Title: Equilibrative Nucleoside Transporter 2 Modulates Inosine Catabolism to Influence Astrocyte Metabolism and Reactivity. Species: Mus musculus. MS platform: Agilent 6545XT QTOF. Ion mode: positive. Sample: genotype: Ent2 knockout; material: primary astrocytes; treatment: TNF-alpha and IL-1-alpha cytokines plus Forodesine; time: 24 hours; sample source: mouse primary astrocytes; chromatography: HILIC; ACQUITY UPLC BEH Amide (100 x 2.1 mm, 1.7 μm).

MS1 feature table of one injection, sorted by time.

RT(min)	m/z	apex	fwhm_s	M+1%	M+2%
7.62	855.580	4.3e2	2	-	-
7.62	1026.491	4.3e2	2	-	-
7.62	1026.290	4.3e2	2	-	-
7.62	626.690	4.0e2	5	-	-
7.62	862.249	4.0e2	2	136	-
7.62	735.642	3.9e2	3	-	-
7.62	725.217	3.4e2	3	-	-
7.62	852.757	3.0e2	2	-	-
7.63	623.941	1.4e3	4	66	-
7.63	724.788	1.2e3	3	-	-
7.63	621.945	1.1e3	6	-	-
7.63	831.418	1.1e3	4	-	-
7.63	712.788	1.0e3	5	63	-
7.63	1005.494	9.3e2	4	-	-
7.63	715.643	8.5e2	4	46	-
7.63	716.216	8.1e2	4	-	-
7.63	1034.893	7.1e2	3	-	-
7.63	623.816	6.1e2	4	-	-
7.63	844.915	6.1e2	4	122	-
7.63	1013.296	5.9e2	4	-	-
7.63	721.646	5.5e2	3	-	-
7.63	718.500	5.4e2	4	-	-
7.63	739.786	5.1e2	3	-	-
7.63	727.365	4.4e2	3	-	-
7.63	1018.697	4.3e2	2	-	-
7.63	1034.289	4.1e2	2	-	-
7.63	1013.094	4.1e2	2	-	-
7.63	747.353	3.8e2	3	-	-
7.63	724.362	3.7e2	4	-	-
7.63	1047.087	3.6e2	2	-	-
7.63	1018.492	3.6e2	2	-	-
7.63	1022.906	3.1e2	2	-	-
7.63	747.066	2.8e2	4	-	-
7.63	724.932	6.3e2	5	-	-
7.63	622.071	4.7e2	5	-	-
7.63	205.035	4.3e2	11	-	-
7.63	779.427	3.8e2	6	-	-
7.63	852.255	3.7e2	3	164	-
7.63	258.110	3.4e2	3	-	-
7.63	952.856	3.4e2	4	-	-
7.64	626.819	4.8e2	4	-	-
7.64	107.086	3.3e2	6	-	-
7.65	792.243	6.7e2	3	-	-
7.65	792.075	4.7e2	3	79	-
7.66	235.060	3.6e2	2	-	-
7.66	195.138	2.8e2	9	-	-
7.67	198.196	4.6e2	39	-	-
7.67	359.123	4.1e2	33	-	-
7.67	55.054	3.2e2	4	-	-
7.68	112.076	3.2e2	8	-	-
7.69	152.070	3.1e2	7	-	-
7.70	59.060	6.1e2	64	-	-
7.72	175.119	4.4e2	33	-	-
7.73	712.077	3.7e2	2	-	-
7.73	375.097	3.1e2	6	-	-
7.74	79.054	4.1e2	7	-	-
7.74	111.044	2.5e2	5	-	-
7.75	105.954	2.8e2	5	-	-
7.76	109.064	5.2e2	12	-	-
7.76	156.961	3.0e2	5	-	-
7.77	107.086	3.1e2	6	-	-
7.79	73.085	3.5e2	12	-	-
7.80	147.169	4.8e2	48	-	-
7.80	139.075	4.3e2	90	-	-
7.80	156.139	3.7e2	7	-	-
7.80	129.102	3.2e2	4	-	-
7.81	202.105	3.0e2	6	-	-
7.81	304.898	2.8e2	2	-	-
7.82	165.054	2.9e2	12	-	-
7.83	251.982	3.6e2	23	-	-
7.83	153.091	3.7e2	21	-	-
7.84	103.086	5.9e2	61	-	-
7.84	130.142	4.1e2	57	-	-
7.84	200.095	3.9e2	16	-	-
7.84	116.071	3.1e2	10	-	-
7.85	111.080	6.3e2	63	-	-
7.85	55.054	4.1e2	16	-	-
7.85	1074.333	2.7e2	5	-	-
7.85	375.098	2.6e2	4	-	-
7.87	156.961	4.0e2	8	-	-
7.87	79.054	3.6e2	6	-	-
7.88	119.087	3.8e2	9	-	-
7.88	155.107	2.8e2	5	-	-
7.89	183.102	2.6e2	3	-	-
7.89	153.138	2.4e2	5	-	-
7.90	136.062	4.5e2	76	-	-
7.90	132.076	3.9e2	15	-	-
7.91	304.898	3.3e2	5	-	-
7.91	122.096	3.2e2	15	-	-
7.91	121.040	3.0e2	4	-	-
7.93	96.080	5.0e2	98	-	-
7.93	70.065	4.1e2	18	-	-
7.93	100.076	3.6e2	7	-	-
7.95	107.086	2.9e2	7	-	-
7.96	1071.835	4.6e2	8	-	-
7.96	73.085	3.6e2	3	-	-
7.97	171.160	3.5e2	9	-	-
7.97	119.087	3.4e2	3	-	-
7.98	779.885	1.1e3	20	-	-
7.98	182.081	3.0e2	13	-	-
7.99	109.064	3.9e2	7	-	-
7.99	84.045	3.4e2	21	-	-
7.99	128.070	3.4e2	12	-	-
7.99	129.102	2.8e2	10	-	-
7.99	121.040	2.4e2	3	-	-
8.00	859.668	4.3e2	16	-	-
8.00	152.070	3.5e2	28	-	-
8.01	715.061	5.8e2	19	-	-
8.02	1071.835	5.9e2	16	-	-
8.02	1071.210	4.9e2	24	-	-
8.02	156.139	4.3e2	14	-	-
8.03	116.071	2.9e2	8	-	-
8.04	1071.460	9.8e2	20	-	-
8.04	1071.585	9.0e2	23	-	-
8.04	953.190	4.9e2	23	-	-
8.04	859.768	4.2e2	15	-	-
8.04	1074.081	3.9e2	3	-	-
8.05	955.298	5.7e2	16	-	-
8.05	781.427	5.3e2	16	-	-
8.05	1071.961	4.1e2	15	-	-
8.06	954.965	9.5e2	13	-	-
8.06	953.078	7.6e2	19	-	-
8.06	421.328	3.7e2	19	-	-
8.06	105.953	3.3e2	3	-	-
8.07	714.728	1.3e3	13	-	-
8.07	714.643	1.3e3	12	-	-
8.07	714.978	7.1e2	15	-	-
8.07	125.071	3.4e2	13	-	-
8.07	122.096	3.0e2	17	-	-
8.08	714.894	7.5e2	23	-	-
8.08	857.171	7.0e2	21	119	-
8.08	954.741	5.0e2	18	-	-
8.08	779.794	1.5e3	20	-	-
8.08	857.470	1.3e3	13	-	-
8.08	952.299	1.2e3	19	166	-
8.08	1071.711	7.2e2	27	-	-
8.08	109.065	4.5e2	12	-	-
8.08	781.338	3.4e2	6	-	-
8.08	124.085	2.7e2	5	-	-
8.09	781.700	5.0e2	19	-	-
8.09	70.065	3.4e2	11	-	-
8.09	153.138	2.6e2	7	-	-
8.10	714.811	1.3e3	14	-	-
8.10	714.561	1.0e3	18	-	-
8.10	779.976	9.0e2	15	-	-
8.10	781.791	4.7e2	15	-	-
8.10	857.873	4.3e2	10	-	-
8.10	202.105	3.1e2	3	-	-
8.11	779.337	1.1e3	22	-	-
8.11	955.075	6.4e2	25	-	-
8.11	954.852	6.0e2	24	108	-
8.11	857.069	3.5e2	5	-	-
8.12	857.570	1.0e3	20	-	-
8.12	779.246	7.2e2	10	-	-
8.12	781.608	7.1e2	18	-	-
8.12	1071.335	7.0e2	20	-	-
8.12	119.087	2.7e2	3	-	-
8.13	857.270	8.7e2	19	70	-
8.13	84.045	4.0e2	48	-	-
8.13	195.138	3.1e2	7	-	-
8.13	121.040	3.0e2	5	-	-
8.13	111.044	3.7e2	10	-	-
8.14	781.518	6.1e2	20	-	-
8.14	200.094	3.7e2	9	-	-
8.15	857.371	1.0e3	21	-	-
8.15	952.187	5.4e2	28	-	-
8.15	171.159	2.8e2	4	-	-
8.16	909.941	6.9e2	9	-	-
8.16	909.720	4.5e2	4	-	-
8.16	375.098	2.5e2	4	-	-
8.17	910.162	4.3e2	10	-	-
8.17	819.047	3.3e2	3	-	-
8.18	909.830	6.3e2	8	-	-
8.18	155.070	4.2e2	51	-	-
8.18	251.982	2.8e2	5	-	-
8.18	112.076	3.8e2	3	-	-
8.18	124.076	3.4e2	4	-	-
8.18	116.071	2.6e2	6	-	-
8.19	714.477	6.5e2	23	-	-
8.19	910.055	4.9e2	8	-	-
8.19	910.275	4.7e2	9	-	-
8.19	55.054	4.5e2	7	-	-
8.19	132.076	4.1e2	6	-	-
8.19	98.975	3.9e2	44	-	-
8.21	129.102	3.2e2	4	-	-
8.22	73.085	4.0e2	17	-	-
8.23	714.980	5.1e2	4	-	-
8.23	315.239	4.0e2	12	-	-
8.25	79.054	4.4e2	10	-	-
8.26	107.086	3.6e2	18	-	-
8.27	195.138	2.8e2	5	-	-
8.27	200.095	2.6e2	2	-	-
8.28	116.071	3.1e2	2	-	-
8.29	375.097	2.6e2	4	-	-
8.33	182.081	3.4e2	7	-	-
8.33	175.119	3.7e2	11	-	-
8.34	904.016	4.3e2	4	-	-
8.34	183.102	2.9e2	9	-	-
8.35	661.747	5.1e2	4	-	-
8.36	902.201	8.0e2	14	-	-
